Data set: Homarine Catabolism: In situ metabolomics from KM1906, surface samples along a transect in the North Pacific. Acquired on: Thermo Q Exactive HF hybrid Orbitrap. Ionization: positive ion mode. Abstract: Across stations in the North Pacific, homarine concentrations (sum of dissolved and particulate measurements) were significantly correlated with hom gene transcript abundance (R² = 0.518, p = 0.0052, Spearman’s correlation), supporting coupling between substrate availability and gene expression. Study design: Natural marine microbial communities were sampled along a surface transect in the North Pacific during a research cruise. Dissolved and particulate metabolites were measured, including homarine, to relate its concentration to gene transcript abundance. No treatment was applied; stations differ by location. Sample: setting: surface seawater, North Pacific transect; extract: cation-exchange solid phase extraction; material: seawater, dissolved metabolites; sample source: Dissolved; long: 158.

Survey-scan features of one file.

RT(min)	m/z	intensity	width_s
9.01	106.075	2.4e4	160
9.01	182.048	2.3e4	36
9.01	188.027	2.0e4	40
9.01	202.144	1.9e4	26
9.01	430.025	1.9e4	29
9.01	154.059	1.7e4	20
9.03	279.903	2.4e4	42
9.03	318.939	1.5e4	21
9.04	199.097	1.5e4	15
9.04	211.097	1.4e4	11
9.06	195.000	3.8e4	14
9.06	156.085	2.6e4	19
9.08	284.295	1.9e4	11
9.08	168.066	1.8e4	20
9.09	195.121	3.9e4	27
9.09	225.166	2.7e4	14
9.09	414.839	1.8e4	9
9.09	170.154	1.6e4	56
9.11	136.062	1.7e4	69
9.11	145.097	1.7e4	88
9.11	149.117	1.6e4	11
9.12	76.103	2.7e4	20
9.12	135.081	2.0e4	15
9.12	476.857	1.9e4	31
9.12	154.086	1.4e4	19
9.14	164.075	2.6e4	16
9.14	147.080	1.9e4	18
9.14	536.824	1.6e4	7
9.14	115.087	1.4e4	8
9.15	144.081	1.7e4	9
9.17	262.165	1.7e4	14
9.17	286.117	1.5e4	15
9.18	237.936	5.8e4	17
9.18	409.950	2.7e4	24
9.18	373.095	2.5e4	9
9.18	127.112	1.5e4	23
9.20	84.058	2.9e4	37
9.22	205.993	2.4e4	23
9.22	200.859	1.8e4	22
9.22	72.045	1.7e4	10
9.22	227.201	1.5e4	13
9.23	138.907	6.1e4	22
9.23	153.091	2.3e4	50
9.23	520.356	1.9e4	21
9.23	174.994	1.9e4	25
9.23	246.134	1.9e4	12
9.23	456.883	1.8e4	43
9.23	198.149	1.8e4	83
9.23	241.003	1.8e4	46
9.23	227.296	1.8e4	48
9.25	148.035	4.5e4	77
9.25	256.821	3.4e4	20
9.25	366.374	1.9e4	26
9.25	231.875	1.7e4	14
9.25	188.948	1.6e4	22
9.25	216.159	1.5e4	15
9.25	163.039	1.5e4	12
9.26	246.099	1.7e4	16
9.28	214.943	2.1e4	22
9.28	263.952	1.8e4	13
9.28	184.061	1.5e4	12
9.29	143.082	6.7e4	20
9.29	351.991	4.2e4	23
9.29	254.824	2.4e4	21
9.29	147.076	2.1e4	19
9.29	128.107	2.0e4	106
9.29	195.136	1.7e4	10
9.29	98.061	1.6e4	132
9.31	294.033	4.7e4	28
9.31	156.984	3.0e4	19
9.31	113.060	1.9e4	54
9.31	516.805	1.8e4	19
9.31	289.176	1.8e4	40
9.31	233.872	1.6e4	11
9.32	349.994	5.3e4	23
9.32	196.865	4.0e4	22
9.32	96.922	3.9e4	26
9.34	407.953	2.1e4	23
9.34	141.955	1.5e4	7
9.34	200.008	1.5e4	16
9.34	312.229	1.5e4	23
9.34	314.779	1.4e4	13
9.36	258.818	1.7e4	19
9.36	312.872	1.4e4	18
9.36	467.909	1.4e4	19
9.36	371.327	1.4e4	25
9.37	140.904	4.6e4	24
9.37	198.862	3.8e4	24
9.37	234.147	1.8e4	10
9.37	130.123	1.7e4	36
9.37	198.113	1.6e4	7
9.37	106.066	1.5e4	12
9.39	121.975	3.1e4	22
9.39	186.149	1.5e4	27
9.39	97.051	1.4e4	13
9.39	115.050	1.4e4	12
9.40	161.067	7.5e4	19
9.40	125.096	1.9e4	73
9.40	111.081	1.8e4	71
9.40	218.121	1.5e4	8
